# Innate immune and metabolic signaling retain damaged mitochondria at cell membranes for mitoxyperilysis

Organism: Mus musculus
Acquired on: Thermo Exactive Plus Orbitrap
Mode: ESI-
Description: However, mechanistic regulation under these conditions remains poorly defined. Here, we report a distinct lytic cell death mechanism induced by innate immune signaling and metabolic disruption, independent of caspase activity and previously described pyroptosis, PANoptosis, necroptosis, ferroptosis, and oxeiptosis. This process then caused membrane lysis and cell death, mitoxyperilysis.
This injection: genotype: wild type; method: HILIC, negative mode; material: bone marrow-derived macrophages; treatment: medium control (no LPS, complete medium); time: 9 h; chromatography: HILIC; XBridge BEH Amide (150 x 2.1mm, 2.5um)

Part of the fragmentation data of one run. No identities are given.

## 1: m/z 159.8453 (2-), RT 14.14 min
{"ions": {"159.8453": 100,"160.8422": 6}}

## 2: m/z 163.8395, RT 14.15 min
{"ions": {"72.0087": 13,"91.0552": 2,"103.0554": 2,"147.0453": 43,"163.8397": 100}}

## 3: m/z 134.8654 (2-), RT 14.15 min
{"ions": {"134.8654": 100}}

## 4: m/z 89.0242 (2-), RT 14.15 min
{"ions": {"71.0135": 2,"87.0086": 2,"89.0243": 100}}

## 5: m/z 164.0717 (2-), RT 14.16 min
{"ions": {"72.0087": 36,"91.0551": 4,"103.0552": 4,"147.0453": 100,"164.0719": 67}}

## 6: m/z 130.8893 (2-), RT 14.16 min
{"ions": {"87.0450": 3,"130.8893": 100}}

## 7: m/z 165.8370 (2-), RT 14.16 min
{"ions": {"79.9570": 1,"149.0512": 1,"165.8372": 100}}

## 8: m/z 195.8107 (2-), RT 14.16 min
{"ions": {"70.9457": 8,"72.9428": 8,"87.9725": 2,"89.9696": 2,"158.8466": 2,"160.8422": 100,"195.8111": 54}}

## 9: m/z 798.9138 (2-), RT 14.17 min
{"ions": {"112.0403": 15,"113.0242": 49,"138.0562": 16,"143.0351": 14,"154.0512": 100,"155.0544": 12,"161.0455": 12,"168.0670": 12,"273.0804": 14,"475.8077": 12,"536.5062": 21,"537.5106": 21,"603.3481": 12,"626.2809": 16,"774.1031": 14,"1189.6580": 15,"1411.7853": 13,"1504.5575": 14}}

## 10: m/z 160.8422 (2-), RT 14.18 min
{"ions": {"160.8423": 100}}

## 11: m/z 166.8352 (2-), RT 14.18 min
{"ions": {"166.8355": 100}}

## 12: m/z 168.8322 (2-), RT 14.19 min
{"ions": {"126.9035": 1,"168.8325": 100}}

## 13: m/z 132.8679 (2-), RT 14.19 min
{"ions": {"132.8679": 100,"132.8864": 15}}

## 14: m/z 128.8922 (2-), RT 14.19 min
{"ions": {"85.0293": 2,"128.8923": 100}}

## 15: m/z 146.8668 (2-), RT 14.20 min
{"ions": {"103.0554": 1,"146.8669": 100}}

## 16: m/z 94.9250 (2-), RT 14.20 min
{"ions": {"79.9571": 2,"94.9250": 100}}

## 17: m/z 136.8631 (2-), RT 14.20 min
{"ions": {"93.0345": 1,"136.8629": 100}}

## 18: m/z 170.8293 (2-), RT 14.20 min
{"ions": {"78.9587": 1,"127.0766": 1,"128.9007": 4,"170.8295": 100}}

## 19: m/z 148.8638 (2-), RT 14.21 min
{"ions": {"105.0710": 1,"130.9809": 1,"148.8638": 100}}

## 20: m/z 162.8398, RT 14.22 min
{"ions": {"162.8392": 100}}

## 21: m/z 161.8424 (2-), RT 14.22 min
{"ions": {"161.8424": 100,"162.8390": 4}}

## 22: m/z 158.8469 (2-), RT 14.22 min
{"ions": {"158.8468": 100,"159.8453": 5}}

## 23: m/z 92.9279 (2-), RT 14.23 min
{"ions": {"92.9279": 100,"93.0345": 2}}

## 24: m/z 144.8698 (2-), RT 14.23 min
{"ions": {"53.7202": 1,"72.9428": 1,"74.9399": 1,"83.0500": 2,"101.0608": 3,"129.8705": 1,"144.8698": 100}}

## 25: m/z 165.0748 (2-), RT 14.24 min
{"ions": {"72.0085": 38,"91.6315": 58,"91.6348": 43,"148.0487": 96,"165.0751": 100}}

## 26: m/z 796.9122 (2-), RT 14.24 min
{"ions": {"112.0402": 15,"113.0244": 47,"138.0558": 21,"154.0511": 100,"161.0456": 20,"202.0725": 15,"272.0779": 28,"283.6936": 15,"364.1248": 15,"462.1323": 15,"536.5035": 55,"640.1102": 15,"857.9897": 15,"907.4895": 17,"927.8578": 19,"1025.8368": 17,"1273.0730": 16,"1564.5919": 19}}

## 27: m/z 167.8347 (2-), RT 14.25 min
{"ions": {"132.8679": 4,"167.8348": 100}}

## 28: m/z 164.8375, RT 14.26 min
{"ions": {"148.0487": 2,"164.8370": 100}}

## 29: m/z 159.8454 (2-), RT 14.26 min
{"ions": {"159.8453": 100,"160.8422": 5}}

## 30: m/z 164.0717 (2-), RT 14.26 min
{"ions": {"72.0087": 36,"91.0553": 5,"103.0553": 5,"147.0453": 100,"164.0719": 68}}

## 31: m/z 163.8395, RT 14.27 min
{"ions": {"72.0087": 28,"91.0552": 4,"103.0553": 4,"147.0453": 85,"163.8397": 100}}

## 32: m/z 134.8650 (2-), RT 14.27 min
{"ions": {"134.8654": 100}}

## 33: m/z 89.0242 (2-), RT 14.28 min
{"ions": {"71.0134": 2,"87.0086": 2,"89.0243": 100}}

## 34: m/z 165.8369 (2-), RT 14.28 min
{"ions": {"79.9571": 1,"106.9809": 1,"149.0498": 1,"165.8372": 100}}

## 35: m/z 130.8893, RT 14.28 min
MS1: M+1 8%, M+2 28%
{"ions": {"87.0450": 6,"113.0245": 1,"130.8893": 100}}

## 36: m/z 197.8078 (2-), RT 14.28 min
{"ions": {"70.9456": 2,"72.9427": 6,"74.9398": 1,"160.8422": 36,"162.8393": 100,"197.8081": 67}}

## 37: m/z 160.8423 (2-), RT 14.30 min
{"ions": {"160.8422": 100}}

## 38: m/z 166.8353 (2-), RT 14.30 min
{"ions": {"166.8354": 100}}

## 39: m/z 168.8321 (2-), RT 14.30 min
{"ions": {"126.9036": 1,"168.8325": 100}}

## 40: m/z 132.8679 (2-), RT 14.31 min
{"ions": {"132.8680": 100}}

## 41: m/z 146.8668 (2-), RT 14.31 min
{"ions": {"52.4058": 1,"103.0554": 1,"131.8663": 1,"146.8669": 100}}

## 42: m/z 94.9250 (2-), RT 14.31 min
{"ions": {"79.9572": 1,"91.6316": 2,"91.6348": 2,"94.9250": 100}}

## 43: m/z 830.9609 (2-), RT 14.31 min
{"ions": {"119.0348": 2,"126.0561": 8,"138.0559": 6,"142.0511": 14,"143.0347": 6,"150.0558": 4,"154.0511": 26,"161.0453": 2,"166.0510": 2,"168.0668": 7,"170.0459": 5,"179.0562": 4,"272.0773": 2,"290.0883": 100,"291.0923": 6,"646.6162": 12,"970.7248": 4,"1626.9404": 8}}

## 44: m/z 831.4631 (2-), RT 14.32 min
{"ions": {"126.0561": 12,"138.0559": 5,"142.0510": 15,"143.0349": 5,"150.0560": 5,"154.0511": 25,"161.0456": 3,"168.0667": 6,"170.0463": 7,"179.0562": 5,"290.0883": 100,"291.0917": 13,"390.3746": 5,"646.6174": 11,"647.6201": 2,"1626.9426": 5,"1627.9563": 6,"1628.9481": 3}}

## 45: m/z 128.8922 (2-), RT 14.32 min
{"ions": {"85.0293": 4,"128.8923": 100}}

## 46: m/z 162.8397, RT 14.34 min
{"ions": {"162.8392": 100}}

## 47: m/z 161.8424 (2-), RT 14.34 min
{"ions": {"161.8424": 100,"162.8390": 7}}

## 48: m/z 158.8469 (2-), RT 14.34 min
{"ions": {"158.8468": 100,"159.8453": 4}}

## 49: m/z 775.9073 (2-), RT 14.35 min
{"ions": {"112.0405": 7,"113.0245": 13,"119.0350": 5,"126.0561": 11,"138.0561": 6,"142.0511": 19,"143.0351": 5,"150.0564": 4,"154.0512": 29,"161.0457": 5,"168.0669": 8,"170.0461": 5,"179.0565": 5,"290.0883": 100,"536.5045": 15,"860.6150": 5,"1516.8384": 14,"1517.8418": 4}}

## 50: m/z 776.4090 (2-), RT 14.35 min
{"ions": {"112.0405": 5,"113.0245": 11,"119.0351": 5,"126.0561": 11,"138.0561": 6,"142.0511": 15,"143.0351": 6,"154.0511": 24,"168.0669": 7,"170.0463": 5,"179.0564": 5,"290.0883": 100,"291.0915": 9,"536.5044": 11,"537.5089": 5,"698.5606": 5,"1516.8352": 8,"1517.8417": 7}}

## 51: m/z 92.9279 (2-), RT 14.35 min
{"ions": {"91.6329": 3,"92.9280": 100,"93.0346": 3}}

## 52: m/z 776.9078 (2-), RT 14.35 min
{"ions": {"112.0405": 6,"113.0245": 13,"119.0350": 5,"126.0562": 11,"138.0561": 6,"142.0510": 18,"143.0351": 5,"150.0563": 4,"154.0511": 28,"168.0668": 7,"170.0460": 6,"179.0562": 5,"290.0883": 100,"291.0919": 16,"536.5047": 9,"537.5085": 5,"1517.8408": 8,"1518.8486": 6}}

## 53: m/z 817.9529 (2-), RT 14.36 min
{"ions": {"113.0245": 11,"126.0559": 8,"138.0559": 6,"142.0511": 16,"143.0347": 5,"154.0512": 24,"161.0455": 3,"168.0668": 6,"170.0460": 3,"179.0562": 2,"180.0669": 2,"202.0726": 3,"290.0883": 100,"291.0916": 9,"618.5853": 2,"619.5872": 2,"620.6013": 9,"1600.9207": 9}}

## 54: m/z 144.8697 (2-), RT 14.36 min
{"ions": {"72.9427": 2,"74.9399": 1,"83.0500": 4,"87.0086": 1,"101.0608": 5,"129.8712": 2,"144.8698": 100}}

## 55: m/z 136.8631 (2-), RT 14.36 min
{"ions": {"93.0345": 2,"136.8629": 100}}

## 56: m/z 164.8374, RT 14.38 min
{"ions": {"148.0483": 1,"164.8366": 100}}

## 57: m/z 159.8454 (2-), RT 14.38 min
{"ions": {"159.8453": 100,"160.8422": 12}}

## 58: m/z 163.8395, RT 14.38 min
{"ions": {"72.0087": 11,"91.0553": 2,"103.0554": 1,"147.0453": 33,"163.8397": 100}}

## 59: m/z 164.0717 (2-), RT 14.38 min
{"ions": {"72.0087": 33,"147.0453": 100,"164.0720": 64}}

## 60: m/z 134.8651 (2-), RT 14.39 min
{"ions": {"134.8655": 100}}
